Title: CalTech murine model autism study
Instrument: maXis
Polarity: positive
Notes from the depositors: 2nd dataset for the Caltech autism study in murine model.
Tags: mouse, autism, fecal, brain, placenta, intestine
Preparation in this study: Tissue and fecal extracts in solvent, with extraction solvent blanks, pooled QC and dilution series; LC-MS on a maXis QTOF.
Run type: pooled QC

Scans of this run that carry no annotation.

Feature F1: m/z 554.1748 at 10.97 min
117.9600:8%
142.9371:10%
149.0457:11%
186.8850:8%
207.0337:39%
209.0147:21%
210.0329:8%
223.0610:77%
224.0652:29%
225.0419:50%
226.0431:21%
227.0442:16%
251.9644:9%
265.0131:11%
266.9974:32%
268.0074:8%
269.1159:8%
281.0500:22%
282.0484:13%
283.0305:24%
285.0108:44%
286.0150:12%
287.9937:10%
298.0866:10%
299.0613:60%
299.2839:8%
300.0569:12%
303.0223:11%
355.0653:45%
356.0673:26%
371.1001:100%
372.0992:35%
373.0974:10%
511.2841:10%
531.4948:10%
551.3705:9%

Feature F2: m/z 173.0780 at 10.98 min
90.9768:6%
96.0446:8%
97.0302:10%
103.9611:6%
125.9624:12%
130.0647:11%
130.9761:7%
133.9264:6%
134.9603:7%
137.1369:3%
145.9977:8%
154.9658:5%
173.0778:100%

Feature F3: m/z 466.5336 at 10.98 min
119.0194:4%
162.9088:4%
167.9118:5%
171.0712:4%
183.2189:2%
187.0580:2%
197.9104:3%
226.9595:2%
241.0503:2%
242.2787:2%
242.3017:4%
244.0127:2%
244.9804:3%
251.9868:2%
265.2183:2%
266.9734:2%
269.0100:3%
270.3196:2%
284.8189:3%
321.1263:2%
326.0060:3%
356.0899:3%
367.1810:3%
368.9198:3%
373.1028:2%
384.7504:3%
397.2505:2%
421.3429:2%
423.2908:3%
427.0265:3%
428.9785:3%
431.1753:3%
441.8638:2%
449.3782:3%
464.1793:3%
466.5350:100%

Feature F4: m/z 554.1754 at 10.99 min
80.9473:4%
168.9867:2%
177.1199:2%
207.0344:8%
208.0302:3%
223.0642:43%
224.0633:13%
225.0424:23%
226.0478:5%
265.0160:3%
266.9993:11%
281.0510:16%
282.0556:3%
283.0287:7%
285.0092:7%
286.0120:3%
287.0126:5%
297.0807:9%
298.0820:5%
299.0658:18%
300.0614:4%
355.0251:2%
355.0694:28%
356.0706:9%
357.0617:5%
359.0314:2%
371.1006:100%
372.0989:30%
373.1004:19%
374.0964:6%
445.1157:5%
497.3048:3%
512.2902:3%

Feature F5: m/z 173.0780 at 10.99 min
120.9736:14%
130.0678:26%
132.0577:9%
133.9252:23%
173.0795:100%

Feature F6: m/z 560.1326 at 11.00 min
184.8873:9%
209.0281:6%
209.9990:6%
210.1170:6%
224.0555:9%
225.0723:4%
226.0524:7%
227.0391:9%
266.9994:8%
268.9901:4%
284.0317:4%
299.0507:5%
299.1134:5%
300.0574:10%
303.0587:5%
308.0865:5%
353.8070:5%
357.0703:9%
358.0631:9%
359.0814:5%
372.1000:12%
373.0176:5%
373.1061:8%
374.0966:11%
375.1003:11%
376.0739:7%
422.4162:6%
485.7223:4%
497.8486:5%
506.3615:7%
538.9793:4%
541.6732:6%
548.9094:6%
551.8755:5%
557.3136:6%
560.1329:100%

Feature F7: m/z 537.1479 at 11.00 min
89.0589:9%
132.9861:10%
133.0129:9%
133.0873:13%
141.1670:9%
166.0162:14%
166.0859:13%
205.9935:7%
207.0398:12%
208.0311:9%
223.0655:54%
225.0405:12%
251.0679:7%
281.0529:12%
283.2751:10%
284.2986:9%
285.0085:29%
287.0612:16%
299.0636:12%
307.0942:8%
325.9848:8%
355.0742:35%
356.0710:14%
371.0995:100%
372.0999:16%
373.1010:26%
398.2427:8%
455.2748:8%
456.4577:7%
490.7325:8%
497.2812:11%
526.8802:8%
529.3794:13%
529.8655:10%
534.3351:8%
535.5599:14%

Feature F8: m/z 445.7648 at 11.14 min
86.0931:24%
104.1078:18%
117.9556:21%
137.0024:18%
142.9998:21%
152.9712:19%
153.9925:38%
156.9791:23%
162.9880:18%
164.9948:33%
178.9892:18%
184.0749:100%
185.0762:20%
205.0260:24%
221.0458:25%
225.0256:18%
227.0378:21%
245.0806:20%
251.0636:25%
264.0212:18%
267.2657:18%
270.0119:33%
291.0698:17%
301.0734:29%
302.9759:18%
340.2018:20%
341.1682:18%
363.7097:32%
369.1458:17%
379.8409:24%
382.1945:26%
385.1691:32%
391.6518:22%
396.9891:26%
397.7064:18%
426.3304:18%

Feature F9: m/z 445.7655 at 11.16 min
82.0261:31%
86.1003:67%
116.0599:34%
125.0003:89%
126.0002:39%
140.9883:35%
153.0030:35%
153.9912:31%
154.9950:37%
163.0154:39%
170.9827:34%
184.0748:100%
207.0325:33%
218.0174:31%
220.0244:31%
221.0127:31%
221.0288:34%
231.0447:39%
233.0790:31%
245.0476:31%
255.0616:31%
258.0038:31%
258.1078:33%
265.0616:34%
277.0606:37%
279.0654:47%
287.0496:48%
299.1123:48%
302.9867:41%
304.1094:43%
379.7134:31%
385.1757:71%
388.1718:36%
404.7022:31%
443.2898:33%
445.7719:70%

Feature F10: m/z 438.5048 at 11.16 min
111.0822:4%
125.0971:3%
132.9885:4%
163.0144:3%
187.0040:3%
196.9385:2%
222.8687:2%
239.9794:3%
252.1325:5%
262.0221:5%
272.9105:5%
280.9421:3%
281.9111:4%
293.1333:3%
303.9393:6%
361.2797:3%
367.1248:3%
367.1969:25%
367.8118:3%
368.1922:5%
369.8254:3%
374.8853:3%
376.2716:4%
396.8607:3%
418.3649:2%
420.2822:3%
420.3819:2%
435.8134:2%
436.7813:3%
438.5045:100%

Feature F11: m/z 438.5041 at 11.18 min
118.9803:4%
161.0175:2%
162.9089:6%
163.0133:6%
167.9679:2%
184.0739:5%
195.0677:4%
196.0377:3%
196.1186:3%
206.9338:4%
216.9283:4%
232.9784:3%
236.9400:3%
258.8692:2%
292.9114:3%
298.9610:4%
299.2206:2%
322.8107:4%
333.1751:4%
341.2510:3%
343.3234:4%
345.8106:5%
358.8654:4%
359.2522:7%
365.8338:4%
367.1571:3%
367.2061:9%
367.3323:5%
395.0134:6%
396.2265:3%
436.7728:7%
438.5018:100%

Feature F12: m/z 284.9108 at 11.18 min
79.0105:21%
80.9512:23%
83.0497:26%
189.0002:11%
191.9270:15%
192.8723:19%
192.9280:23%
193.8615:23%
215.8869:20%
220.8616:20%
224.8860:20%
230.8811:17%
231.8817:23%
238.8753:18%
239.1297:13%
242.1400:21%
243.8817:14%
251.9070:16%
256.8826:14%
261.8934:34%
262.8940:21%
263.8478:18%
263.8909:100%
279.9078:17%
284.9113:30%

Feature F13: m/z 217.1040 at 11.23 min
80.9476:3%
111.0784:5%
133.9288:16%
133.9716:3%
135.9283:2%
139.0763:4%
150.9876:3%
151.9365:2%
169.9555:3%
174.9616:9%
176.9492:6%
217.1058:100%

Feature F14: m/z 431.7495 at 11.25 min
109.1010:31%
132.9935:24%
137.0023:28%
152.9826:27%
153.0573:31%
153.9919:29%
164.9967:29%
166.9969:34%
168.0087:45%
178.9894:29%
184.0708:100%
185.0148:23%
193.0396:31%
194.9788:21%
199.0013:28%
201.0214:44%
205.0244:25%
210.0639:29%
217.0294:26%
219.0059:23%
219.0504:22%
231.0677:22%
233.0733:28%
238.8054:22%
241.0406:24%
255.0457:33%
263.0404:25%
266.9766:22%
273.1033:22%
278.0911:25%
282.0978:24%
318.7848:26%
358.6943:23%
420.2766:25%
429.2564:23%
431.7513:40%

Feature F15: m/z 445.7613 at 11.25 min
86.0978:59%
118.0825:34%
162.9019:35%
177.0300:32%
180.0003:38%
183.0250:32%
184.0729:100%
185.0680:34%
185.1329:32%
189.0043:47%
201.9799:36%
205.0004:69%
220.9904:36%
221.0084:32%
226.8489:45%
227.0564:34%
229.0881:41%
230.0529:38%
235.0764:43%
240.1661:32%
245.0848:41%
248.8855:38%
250.0307:32%
263.0606:41%
265.9706:36%
269.1060:50%
273.1273:57%
282.2803:34%
294.0048:41%
348.1870:42%
384.3364:35%
385.1661:47%
387.1509:46%
411.9926:34%
424.8227:42%
443.4172:47%

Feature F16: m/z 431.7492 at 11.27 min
86.0956:73%
141.0752:28%
163.0162:97%
165.0095:35%
167.0017:72%
178.9846:30%
183.0318:33%
184.0716:100%
189.0051:40%
197.1450:23%
198.0161:22%
198.9996:29%
201.0094:32%
203.9991:22%
207.9920:34%
209.0036:35%
224.0254:25%
225.0188:43%
227.0203:24%
233.0695:22%
235.0271:26%
238.0359:24%
239.0452:35%
256.1230:22%
275.0569:29%
278.0857:22%
295.1079:26%
312.1351:26%
315.1044:37%
359.1911:29%
382.1758:42%
385.1602:53%
387.1813:24%
415.2090:22%
420.2022:24%
420.2644:29%

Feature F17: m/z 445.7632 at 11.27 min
86.0925:18%
93.0566:23%
142.9430:18%
159.0096:19%
163.0039:22%
169.0320:19%
182.9697:19%
184.0730:100%
188.9950:18%
191.0018:50%
192.1342:18%
198.9900:19%
201.1732:24%
205.0030:18%
206.9739:18%
207.0204:25%
215.0232:22%
219.9846:25%
224.0465:27%
235.0710:20%
241.0535:18%
249.0612:19%
251.0702:27%
259.0388:24%
263.0469:27%
276.0677:32%
304.1219:23%
324.0628:19%
330.0885:18%
343.2084:20%
344.2382:19%
382.1599:22%
405.7188:23%
408.9196:18%
443.3458:18%
445.7575:19%

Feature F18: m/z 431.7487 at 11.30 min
86.0984:90%
95.0872:35%
124.9957:55%
135.9533:33%
151.0121:53%
163.0168:100%
164.9951:72%
167.0090:50%
172.9486:39%
174.9889:73%
178.9920:39%
181.0541:37%
184.0739:77%
184.9882:50%
188.0147:33%
189.0060:54%
191.0019:44%
192.0755:32%
193.0299:63%
198.9955:35%
200.9935:33%
203.0024:35%
205.0569:32%
208.9913:32%
225.0121:61%
228.9853:34%
234.0309:34%
235.0144:32%
272.0966:57%
276.0615:40%
303.0879:34%
365.6877:37%
382.1750:62%
385.1594:60%
386.1679:35%
431.7444:37%

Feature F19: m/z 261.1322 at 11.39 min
137.9374:10%
141.8551:12%
149.0931:6%
171.9865:6%
176.1496:5%
189.0136:7%
199.9946:8%
221.0822:9%
235.8803:6%
239.9981:8%
243.8798:10%
253.9064:5%
261.1320:100%

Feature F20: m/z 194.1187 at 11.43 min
83.0550:8%
89.0600:7%
125.0814:6%
133.9300:5%
135.0033:6%
135.0447:20%
152.9842:9%
175.0559:6%
194.1194:100%

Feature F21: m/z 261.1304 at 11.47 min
121.1034:8%
135.9697:9%
149.0505:7%
195.0738:4%
219.1287:6%
219.2146:11%
243.8824:7%
261.1288:100%

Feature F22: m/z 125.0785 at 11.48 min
80.0513:100%
115.9535:72%

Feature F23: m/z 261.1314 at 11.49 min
80.9470:7%
161.1022:12%
174.0893:6%
195.8644:4%
210.8803:10%
214.8779:8%
215.9403:10%
218.8807:4%
236.8863:3%
237.0217:6%
237.9957:5%
239.9842:6%
242.0785:10%
243.0941:5%
261.1309:100%

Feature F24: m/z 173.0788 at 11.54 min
125.9729:10%
130.0566:3%
155.9625:6%
167.9700:5%
173.0766:100%

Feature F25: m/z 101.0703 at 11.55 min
93.0545:3%
101.0706:100%

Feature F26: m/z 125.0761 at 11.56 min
74.9366:12%
115.9626:10%
116.9726:31%
125.0731:100%

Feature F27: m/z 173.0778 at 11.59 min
81.0671:6%
109.1017:10%
113.0708:7%
125.9615:8%
128.1400:8%
130.0634:12%
130.9330:15%
131.9497:5%
133.9282:16%
151.9225:7%
159.0624:6%
173.0786:100%

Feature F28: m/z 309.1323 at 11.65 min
83.0853:16%
128.9528:6%
172.1196:8%
179.8860:12%
251.0764:5%
265.1263:9%
270.2816:9%
307.1616:9%
307.3115:9%
309.1341:100%

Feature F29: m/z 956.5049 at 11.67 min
104.1034:9%
120.8460:6%
146.9828:8%
151.0725:6%
180.1635:8%
202.9774:7%
246.0848:7%
258.9872:7%
285.9974:8%
295.1490:8%
305.9822:100%
306.9846:25%
311.0130:12%
318.1182:9%
323.9953:6%
435.2011:7%
499.1949:9%
509.1989:7%
525.3845:8%
549.4833:8%
569.1815:8%
630.2831:9%
646.4935:7%
651.5359:9%
671.4967:10%
769.4901:8%
795.4758:10%
796.5310:7%
829.4521:6%
854.5611:8%
896.5626:8%
918.5090:9%
935.5162:9%
954.5029:24%
954.7567:12%
956.5094:80%

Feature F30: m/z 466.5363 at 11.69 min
90.9771:4%
97.0987:4%
159.9967:4%
173.0080:3%
188.9755:4%
204.0825:4%
237.1192:8%
239.0722:6%
242.2884:4%
251.0796:5%
252.0861:10%
253.0872:7%
259.0578:4%
267.1149:4%
270.9784:4%
306.2484:6%
314.1454:5%
321.3363:5%
323.1652:6%
339.1793:7%
341.1894:4%
342.2096:4%
352.2106:5%
395.1912:5%
395.2367:5%
397.2177:4%
400.2304:5%
421.1776:7%
423.2455:11%
435.2802:5%
443.2353:5%
458.7626:7%
459.3336:5%
463.2343:5%
463.3433:4%
466.5348:100%

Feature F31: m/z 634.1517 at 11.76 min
118.0838:9%
150.0496:12%
223.0611:14%
224.0674:14%
226.0610:9%
227.0510:11%
268.0049:9%
281.0509:19%
282.0602:8%
283.0504:13%
286.0067:15%
287.0018:14%
288.0085:12%
289.0110:8%
299.0634:38%
300.0614:12%
300.1426:10%
331.2680:8%
344.0201:11%
355.0717:18%
356.0753:29%
357.0690:26%
358.0698:25%
359.0701:21%
371.1048:11%
372.1034:29%
373.0982:52%
374.1021:31%
375.0992:9%
447.1181:8%
448.1224:13%
449.1170:11%
618.5801:8%
631.5430:11%
632.4139:18%
634.1498:100%

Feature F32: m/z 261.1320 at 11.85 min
107.0415:8%
151.0057:10%
175.9970:7%
180.0992:8%
214.8730:6%
221.8628:10%
223.9125:6%
228.8961:6%
230.8701:15%
243.8860:9%
246.1162:8%
254.9008:5%
261.1319:100%

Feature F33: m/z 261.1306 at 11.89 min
80.9461:5%
115.9639:2%
134.9975:4%
145.0870:5%
164.0844:8%
164.1079:8%
179.1123:6%
184.8929:4%
189.0545:4%
210.8867:3%
220.8728:4%
237.8973:6%
261.1286:100%

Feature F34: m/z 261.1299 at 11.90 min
97.9909:7%
117.9573:7%
119.9554:7%
126.0692:6%
161.1089:6%
209.0494:8%
213.8809:8%
215.8841:9%
230.8683:8%
234.8957:7%
237.8766:7%
244.1157:7%
261.1307:100%

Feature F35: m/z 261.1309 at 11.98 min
80.9487:6%
90.9907:11%
123.9394:7%
127.9750:7%
130.0791:13%
135.0015:9%
152.9485:6%
175.1224:8%
200.1180:5%
212.8777:7%
215.8812:5%
238.8974:4%
239.9575:5%
244.8740:9%
251.9293:9%
261.1295:100%

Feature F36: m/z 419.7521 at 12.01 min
86.0962:69%
102.0948:58%
116.9645:37%
123.0468:37%
131.0018:54%
142.0239:46%
155.0011:37%
155.0220:44%
159.0278:35%
166.0630:45%
167.0014:62%
168.9862:48%
176.9948:41%
177.0199:62%
179.0088:69%
181.0276:39%
183.0346:38%
192.9981:35%
193.0530:37%
195.7938:37%
204.0516:37%
211.0257:69%
223.0206:75%
227.0232:38%
235.0293:41%
236.0260:37%
239.9890:35%
245.0660:37%
247.0120:56%
270.0804:46%
284.9084:56%
284.9957:46%
357.9869:45%
358.1575:49%
361.1726:100%
363.1556:99%

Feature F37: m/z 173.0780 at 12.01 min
110.0965:5%
130.0575:11%
133.9306:24%
139.9449:7%
154.9651:9%
173.0774:100%

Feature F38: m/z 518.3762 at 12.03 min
95.0869:2%
101.0728:3%
159.9880:2%
162.9957:2%
173.0380:3%
184.0734:3%
189.0568:3%
190.9014:2%
200.9249:2%
244.8523:3%
249.0676:48%
250.0672:5%
265.9946:2%
293.0667:3%
304.2221:3%
305.1335:62%
306.1314:7%
307.1431:2%
345.1484:3%
361.1911:92%
362.1502:3%
362.1960:31%
363.2024:7%
416.9105:3%
417.2133:4%
417.2537:64%
418.2575:13%
419.2621:6%
421.1351:2%
436.7002:2%
473.3185:100%
474.3207:23%
475.3107:7%
499.3482:2%
515.3414:4%
518.3823:50%

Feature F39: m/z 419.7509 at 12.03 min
86.0975:26%
148.0852:16%
154.0272:18%
154.9694:16%
163.0160:56%
169.0106:17%
176.9958:28%
178.9960:18%
181.0210:26%
184.0745:100%
185.0332:16%
188.9991:29%
193.0273:19%
198.9832:19%
200.9973:16%
204.1689:16%
211.0254:19%
219.0363:30%
224.0078:18%
225.0297:18%
229.0497:20%
230.9307:18%
231.0672:16%
252.0494:19%
270.0771:16%
305.0993:16%
314.0237:24%
343.1696:18%
353.1883:30%
358.1772:21%
361.1639:79%
362.1757:42%
363.1672:25%
364.1549:19%
368.1806:21%
419.7489:25%

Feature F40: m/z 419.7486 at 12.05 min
86.0984:23%
124.9996:19%
146.9957:13%
151.0084:13%
163.0158:16%
165.0196:15%
167.0453:16%
169.0126:19%
169.0690:19%
171.0139:16%
184.0720:100%
184.9892:16%
185.0097:20%
186.9891:16%
191.0053:16%
195.0301:30%
200.9952:13%
203.0216:27%
209.0812:13%
211.0251:13%
222.9814:16%
223.0212:21%
249.1022:15%
251.0400:15%
257.0778:17%
265.0520:27%
267.0587:18%
269.0101:15%
332.1626:17%
340.0846:20%
352.6691:20%
358.1856:14%
359.1573:15%
361.1692:63%
363.1669:30%
384.7192:23%
